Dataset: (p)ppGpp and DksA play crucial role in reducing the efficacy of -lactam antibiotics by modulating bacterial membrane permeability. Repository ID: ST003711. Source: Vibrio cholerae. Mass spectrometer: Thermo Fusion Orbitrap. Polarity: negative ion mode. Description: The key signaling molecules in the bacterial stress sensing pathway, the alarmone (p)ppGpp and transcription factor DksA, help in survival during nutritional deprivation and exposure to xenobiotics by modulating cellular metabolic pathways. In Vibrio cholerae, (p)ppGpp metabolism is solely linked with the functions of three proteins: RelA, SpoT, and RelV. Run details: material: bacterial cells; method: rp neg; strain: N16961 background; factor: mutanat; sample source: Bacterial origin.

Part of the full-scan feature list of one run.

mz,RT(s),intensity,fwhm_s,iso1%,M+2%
357.8898,449,5.2e3,12,-,-
267.0100,449,5.2e3,69,-,-
281.0056,449,4.7e3,14,-,-
193.0353,449,4.7e3,60,-,-
396.9214,449,3.8e3,41,-,-
622.8780,449,3.2e3,27,-,-
90.9527,449,3.0e3,9,-,-
486.9034,451,1.1e4,114,-,-
204.9567,451,8.7e3,101,-,-
151.0399,451,5.0e3,69,-,-
226.9093,451,3.9e3,12,-,-
277.8769,451,3.7e3,23,-,-
159.9863,451,3.4e3,16,-,-
329.1245,453,8.3e3,11,-,-
205.0294,453,6.0e3,57,-,-
229.9373,453,4.6e3,27,-,-
296.9511,453,3.8e3,18,-,-
114.9896,455,9.5e3,30,-,-
154.9327,455,6.9e3,97,-,-
566.9038,455,4.3e3,16,-,-
589.8426,455,4.0e3,35,-,-
179.0349,457,1.1e4,21,-,-
480.8864,457,6.0e3,117,-,-
673.8757,457,4.1e3,37,-,-
229.1559,458,2.2e4,9,-,-
228.9941,458,1.2e4,66,-,-
91.2350,458,9.2e3,11,-,-
90.7729,458,9.1e3,16,-,-
174.8289,458,5.3e3,27,-,-
130.9790,458,4.1e3,11,-,-
164.9272,460,3.1e4,186,-,-
199.0976,460,6.4e3,28,-,-
222.9836,460,4.7e3,30,-,-
150.9986,460,4.0e3,37,-,-
544.8620,462,4.2e3,25,-,-
233.1548,464,1.2e4,335,-,-
536.8845,464,6.3e3,58,-,-
126.8808,464,4.1e3,18,-,-
182.9886,465,3.3e4,64,-,-
219.0306,465,2.2e4,12,-,-
233.0017,465,1.0e4,18,-,-
285.0006,465,8.9e3,74,-,-
264.9346,465,8.5e3,87,-,-
264.9917,465,6.6e3,19,-,-
118.9924,465,6.4e3,62,-,-
154.9924,465,5.4e3,48,-,-
290.9712,465,4.4e3,18,-,-
468.8970,467,6.1e3,81,-,-
367.9186,467,6.1e3,101,-,-
424.9119,467,4.6e3,14,-,-
372.9943,467,4.3e3,12,-,-
186.9823,467,3.5e3,25,-,-
514.3249,469,3.5e4,7,-,-
138.0195,469,3.4e4,9,-,-
172.9578,469,7.6e3,92,-,-
297.0168,469,4.9e3,23,-,-
147.9700,469,4.9e3,154,-,-
589.8428,469,4.8e3,12,-,-
157.0869,471,1.2e4,27,-,-
181.9174,471,9.9e3,181,-,-
260.0046,471,6.4e3,53,-,-
417.8998,471,4.9e3,138,-,-
382.9987,471,4.9e3,19,-,-
119.9074,471,3.5e3,21,-,-
147.9628,472,1.4e4,264,-,-
188.9980,472,1.1e4,90,-,-
245.9844,472,6.9e3,48,-,-
155.0712,472,4.1e3,9,-,-
127.0763,474,1.2e4,11,-,-
461.8816,474,4.8e3,14,-,-
485.8872,474,4.7e3,30,-,-
277.9907,474,4.2e3,21,-,-
199.0000,476,1.7e4,27,-,-
145.0505,476,1.2e4,78,-,-
168.0301,476,1.2e4,14,-,-
90.9950,476,1.0e4,48,-,-
185.0819,476,1.0e4,174,-,-
276.9240,476,7.6e3,129,-,-
159.1025,476,5.3e3,21,-,-
233.8612,476,4.7e3,32,-,-
508.8765,478,9.6e3,57,-,-
137.0355,478,6.8e3,67,-,-
269.1033,480,2.3e4,7,-,-
372.9940,480,6.4e3,9,-,-
432.8656,480,6.0e3,16,-,-
169.0081,480,5.7e3,25,-,-
566.9036,480,4.8e3,9,-,-
127.0011,480,4.1e3,19,-,-
191.0137,481,1.1e4,94,-,-
370.8868,481,7.0e3,92,-,-
547.8567,481,5.5e3,21,-,-
119.0348,481,5.2e3,12,-,-
264.9914,481,4.1e3,9,-,-
223.0200,483,2.0e4,46,-,-
292.0064,483,1.2e4,66,-,-
269.0056,483,9.2e3,92,-,-
242.9898,483,8.1e3,59,-,-
236.9793,485,1.5e4,20,-,-
152.9968,485,1.3e4,27,-,-
521.8550,485,6.4e3,51,-,-
260.9805,485,6.1e3,16,-,-
146.9829,485,6.0e3,76,-,-
424.9116,485,5.4e3,18,-,-
151.0399,485,4.8e3,14,-,-
153.0556,487,1.7e4,12,-,-
548.2002,487,1.6e4,7,-,-
216.9930,487,1.6e4,14,-,-
143.0712,487,1.3e4,241,-,-
175.9594,487,1.2e4,208,-,-
289.0119,487,1.1e4,78,-,-
162.9987,487,1.0e4,82,-,-
159.0073,487,7.0e3,101,-,-
236.9993,487,6.4e3,55,-,-
174.8287,487,4.9e3,28,-,-
180.9916,487,4.4e3,12,-,-
286.9963,488,2.5e4,62,-,-
197.0456,488,1.7e4,7,-,-
183.0048,488,1.7e4,7,-,-
317.0069,488,1.2e4,87,-,-
148.9701,490,2.0e4,291,-,-
297.1346,490,2.0e4,9,-,-
412.8990,490,9.0e3,108,-,-
344.9115,490,7.4e3,124,-,-
224.9792,490,6.2e3,30,-,-
343.9789,490,5.9e3,44,-,-
381.8682,490,5.8e3,53,-,-
211.0000,492,2.7e4,73,-,-
173.0031,492,1.0e4,46,-,-
193.0093,492,9.7e3,27,-,-
479.8691,492,6.6e3,151,-,-
476.8746,492,5.5e3,46,-,-
656.8856,492,5.1e3,92,-,-
320.9818,494,5.7e3,18,-,-
267.0100,494,4.8e3,12,-,-
459.0110,494,4.2e3,16,-,-
213.0156,496,1.1e4,25,-,-
291.9864,496,9.8e3,21,-,-
257.0055,496,9.7e3,59,-,-
572.8522,496,7.8e3,85,-,-
329.0068,496,6.1e3,20,-,-
199.0976,496,5.5e3,14,-,-
334.9976,497,1.5e4,60,-,-
207.0050,497,1.4e4,92,-,-
302.9913,497,1.1e4,25,-,-
321.9969,497,7.8e3,30,-,-
305.0069,497,6.2e3,12,-,-
667.8586,497,5.9e3,7,-,-
248.9793,497,5.8e3,11,-,-
500.8532,497,5.5e3,11,-,-
170.9874,499,1.4e4,66,-,-
248.9993,499,9.3e3,25,-,-
237.0357,499,8.5e3,34,-,-
363.0288,499,8.4e3,64,-,-
243.9471,499,7.6e3,53,-,-
168.0301,499,7.5e3,7,-,-
576.8638,499,7.0e3,110,-,-
295.0212,499,6.2e3,12,-,-
185.0031,499,5.8e3,18,-,-
299.0162,499,5.8e3,67,-,-
316.8748,499,5.4e3,94,-,-
269.0420,499,5.4e3,14,-,-
214.8800,499,4.9e3,23,-,-
196.9843,501,9.8e3,60,-,-
94.9249,501,9.5e3,71,-,-
408.8872,501,8.0e3,121,-,-
283.0213,501,7.2e3,25,-,-
187.9344,501,6.6e3,96,-,-
103.9763,501,5.7e3,25,-,-
545.2292,501,5.7e3,16,-,-
334.9774,501,4.8e3,7,-,-
309.9969,503,3.2e4,25,-,-
293.0068,503,3.1e4,25,-,-
208.9843,503,2.2e4,27,-,-
381.0194,503,1.8e4,60,-,-
230.9890,503,9.9e3,25,-,-
325.9883,503,9.1e3,41,-,-
422.9913,503,7.9e3,18,-,-
295.0013,503,7.2e3,30,-,-
387.1147,503,6.9e3,89,-,-
142.9960,503,5.1e3,16,-,-
327.9213,504,2.4e4,163,-,-
208.9366,504,1.6e4,202,-,-
243.1240,504,1.4e4,14,-,-
282.9779,504,9.1e3,21,-,-
190.9937,506,2.3e4,39,-,-
204.9894,506,2.2e4,41,-,-
232.9148,506,1.5e4,158,-,-
418.9160,506,1.5e4,135,-,-
205.0094,506,1.4e4,66,-,-
257.9191,506,9.0e3,59,-,-
400.9887,506,7.1e3,28,-,-
172.8678,506,6.7e3,12,-,-
121.9439,508,3.4e4,107,-,-
395.9088,508,2.8e4,165,-,-
350.9285,508,2.5e4,128,-,-
582.8810,508,1.6e4,135,-,-
200.9981,508,1.1e4,39,-,-
447.9187,508,9.1e3,53,-,-
288.9367,508,8.4e3,75,-,-
324.0125,508,7.0e3,46,-,-
